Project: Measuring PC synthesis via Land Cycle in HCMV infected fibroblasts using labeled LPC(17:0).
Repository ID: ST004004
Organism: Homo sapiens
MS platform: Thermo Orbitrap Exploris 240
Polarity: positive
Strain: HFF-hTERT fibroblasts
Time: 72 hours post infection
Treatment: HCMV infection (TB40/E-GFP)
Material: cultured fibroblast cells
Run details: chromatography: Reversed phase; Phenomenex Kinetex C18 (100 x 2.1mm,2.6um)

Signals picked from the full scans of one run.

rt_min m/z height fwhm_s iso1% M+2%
6.77 902.5764 4.2e5 5 59 -
6.77 721.5848 3.7e5 6 38 -
6.77 341.2685 3.4e5 9 - -
6.77 829.5697 3.0e5 8 66 -
6.77 620.5655 2.8e5 5 - -
6.77 613.5201 2.8e5 6 - -
6.77 698.5568 2.4e5 13 - -
6.77 952.6834 2.3e5 3 72 -
6.77 834.5248 2.2e5 6 - -
6.77 790.5946 2.1e5 7 - -
6.77 809.5850 1.9e5 12 - -
6.77 795.5484 1.8e5 13 - -
6.77 812.5454 1.8e5 11 - -
6.77 752.5793 1.4e5 11 - -
6.77 517.4464 1.0e5 7 - -
6.78 691.5747 7.4e5 7 51 -
6.78 596.5656 6.3e5 5 51 -
6.78 801.6911 6.1e5 4 43 -
6.78 768.5625 5.8e5 13 - -
6.78 897.6203 5.8e5 5 - -
6.78 856.5939 3.6e5 5 46 -
6.78 976.6833 3.3e5 7 63 -
6.78 557.4522 3.2e5 9 - -
6.78 676.5268 3.0e5 12 38 -
6.78 764.5335 2.7e5 11 - -
6.78 538.5189 2.4e5 3 - -
6.78 621.5690 2.0e5 4 - -
6.78 564.4304 2.0e5 11 - -
6.78 782.5322 1.8e5 6 - -
6.78 528.4982 1.7e5 9 - -
6.78 813.6007 1.7e5 12 - -
6.78 748.5491 1.6e5 7 - -
6.78 762.5052 1.5e5 9 - -
6.78 761.2184 1.5e5 25 - -
6.78 771.6172 1.4e5 8 - -
6.78 342.2718 1.3e5 7 - -
6.78 677.4934 9.4e4 6 - -
6.80 729.5700 9.1e5 8 70 -
6.80 1261.8135 4.1e5 5 60 -
6.80 774.5276 3.7e5 20 - -
